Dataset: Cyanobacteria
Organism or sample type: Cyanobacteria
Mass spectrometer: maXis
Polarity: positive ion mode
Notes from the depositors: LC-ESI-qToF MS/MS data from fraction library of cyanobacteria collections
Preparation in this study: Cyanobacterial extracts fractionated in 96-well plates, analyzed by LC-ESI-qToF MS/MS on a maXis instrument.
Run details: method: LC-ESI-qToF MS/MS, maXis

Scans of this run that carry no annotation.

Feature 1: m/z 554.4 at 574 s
> 50 %: 554.4
≤ 15 %: 227.0 / 276.7 / 389.6 / 440.5 / 487.9 / 543.4 / 543.9 / 552.9 / 554.3

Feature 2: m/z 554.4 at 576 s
> 50 %: 554.4
≤ 15 %: 122.1 / 216.9 / 227.0 / 264.8 / 320.9 / 403.2 / 412.8 / 474.3 / 552.9

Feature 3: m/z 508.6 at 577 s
> 50 %: 508.6
15–50 %: 227.0
≤ 15 %: 159.0 / 253.1 / 270.3 / 285.3 / 296.3 / 306.9 / 375.7 / 423.8

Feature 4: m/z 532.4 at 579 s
> 50 %: 532.4
15–50 %: 530.4
≤ 15 %: 188.6 / 298.2 / 395.2 / 416.0 / 521.9 / 522.9 / 529.9 / 530.5

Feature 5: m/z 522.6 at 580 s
> 50 %: 522.6
≤ 15 %: 182.0 / 185.9 / 271.3 / 388.9 / 414.3 / 451.6 / 482.9 / 520.3 / 520.6

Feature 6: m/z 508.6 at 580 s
> 50 %: 508.6
≤ 15 %: 144.1 / 210.1 / 256.3 / 439.1 / 465.5 / 467.9 / 505.3 / 505.8 / 508.4

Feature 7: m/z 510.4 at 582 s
> 50 %: 508.6 / 510.3
15–50 %: 510.6
≤ 15 %: 256.3 / 266.2 / 307.4 / 377.0 / 380.3 / 444.9 / 500.3

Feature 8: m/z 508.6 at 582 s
> 50 %: 508.6
≤ 15 %: 200.9 / 256.3 / 260.8 / 270.7 / 282.3 / 305.2 / 375.9 / 382.7 / 397.2

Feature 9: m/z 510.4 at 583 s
> 50 %: 508.6 / 510.3
15–50 %: 226.9 / 510.6
≤ 15 %: 252.9 / 373.2 / 411.2 / 474.3 / 508.4 / 510.1

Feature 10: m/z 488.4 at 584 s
> 50 %: 488.3
≤ 15 %: 282.9 / 292.9 / 341.4 / 441.8 / 477.3 / 485.9 / 486.4 / 486.5 / 486.7

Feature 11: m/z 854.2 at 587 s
> 50 %: 226.9
15–50 %: 159.0 / 362.9 / 430.9 / 498.8 / 702.9 / 851.6 / 852.6 / 852.6 / 854.2

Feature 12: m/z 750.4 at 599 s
> 50 %: 709.4 / 710.4 / 711.4
15–50 %: 712.4
≤ 15 %: 226.9 / 521.2 / 693.3 / 694.3 / 713.4 / 750.4

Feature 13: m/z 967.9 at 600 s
> 50 %: 494.6 / 495.6
15–50 %: 495.3
≤ 15 %: 226.9 / 359.9 / 362.9 / 496.3 / 496.6 / 497.3 / 967.9

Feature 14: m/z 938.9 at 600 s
> 50 %: 466.5 / 467.5
15–50 %: 362.9 / 468.5
≤ 15 %: 117.5 / 230.5 / 414.2 / 422.9 / 440.8 / 466.2

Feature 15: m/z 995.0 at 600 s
> 50 %: 522.6
15–50 %: 523.6
≤ 15 %: 159.0 / 226.9 / 303.1 / 456.8 / 483.1 / 516.8 / 524.6 / 906.4

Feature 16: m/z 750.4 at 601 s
> 50 %: 709.4
15–50 %: 710.4 / 711.4 / 712.4
≤ 15 %: 227.0 / 653.3 / 693.3 / 710.5 / 713.4 / 750.4

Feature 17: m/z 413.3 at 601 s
> 50 %: 413.3
15–50 %: 410.5 / 411.5
≤ 15 %: 45.9 / 67.7 / 183.8 / 281.5 / 301.1 / 301.2 / 411.3

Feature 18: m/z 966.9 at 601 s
> 50 %: 494.6 / 495.6
15–50 %: 226.9 / 496.6
≤ 15 %: 245.9 / 253.9 / 496.3 / 498.9 / 894.7 / 966.9

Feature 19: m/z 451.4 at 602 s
> 50 %: 451.4
≤ 15 %: 207.9 / 227.0 / 317.1 / 329.2 / 394.2 / 413.3 / 426.4 / 449.2 / 451.4

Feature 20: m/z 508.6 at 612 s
> 50 %: 508.6
≤ 15 %: 95.1 / 180.1 / 182.9 / 236.2 / 256.3 / 257.3 / 474.8 / 476.3 / 488.5

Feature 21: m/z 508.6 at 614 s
> 50 %: 508.6
15–50 %: 256.3
≤ 15 %: 226.9 / 257.3 / 284.3 / 308.9 / 372.9 / 446.7 / 506.2 / 506.6

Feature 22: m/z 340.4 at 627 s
> 50 %: 340.4
≤ 15 %: 124.6 / 160.3 / 201.6 / 240.2 / 263.8 / 281.2 / 290.7 / 338.3 / 340.2

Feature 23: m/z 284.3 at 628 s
> 50 %: 284.3
≤ 15 %: 83.3 / 90.1 / 103.8 / 109.1 / 224.2 / 233.7 / 266.3 / 278.3 / 284.0

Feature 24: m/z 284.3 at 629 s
> 50 %: 284.3
≤ 15 %: 137.5 / 150.7 / 163.2 / 170.2 / 207.1 / 236.9 / 241.8 / 259.1 / 282.3

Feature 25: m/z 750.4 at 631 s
> 50 %: 709.4 / 710.4 / 711.4
15–50 %: 712.4
≤ 15 %: 227.0 / 653.3 / 695.4 / 713.4 / 747.9 / 750.4

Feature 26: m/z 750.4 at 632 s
> 50 %: 709.4 / 711.4
15–50 %: 710.4 / 712.4
≤ 15 %: 227.0 / 430.9 / 655.3 / 693.4 / 713.4 / 750.4

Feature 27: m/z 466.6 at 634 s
> 50 %: 466.5
≤ 15 %: 94.7 / 159.0 / 227.0 / 227.9 / 242.3 / 260.0 / 395.8 / 463.3 / 466.2

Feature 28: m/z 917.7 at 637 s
> 50 %: 917.6
15–50 %: 227.0 / 351.1 / 362.9 / 407.2 / 857.6 / 914.7
≤ 15 %: 527.3 / 805.8 / 806.5

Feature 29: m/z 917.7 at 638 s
> 50 %: 917.6
15–50 %: 227.0 / 351.1 / 858.6
≤ 15 %: 430.9 / 442.9 / 745.5 / 802.5 / 914.7 / 915.7

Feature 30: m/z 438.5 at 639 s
> 50 %: 438.5
≤ 15 %: 148.0 / 212.3 / 214.3 / 215.3 / 322.9 / 348.5 / 371.2 / 436.7 / 438.3
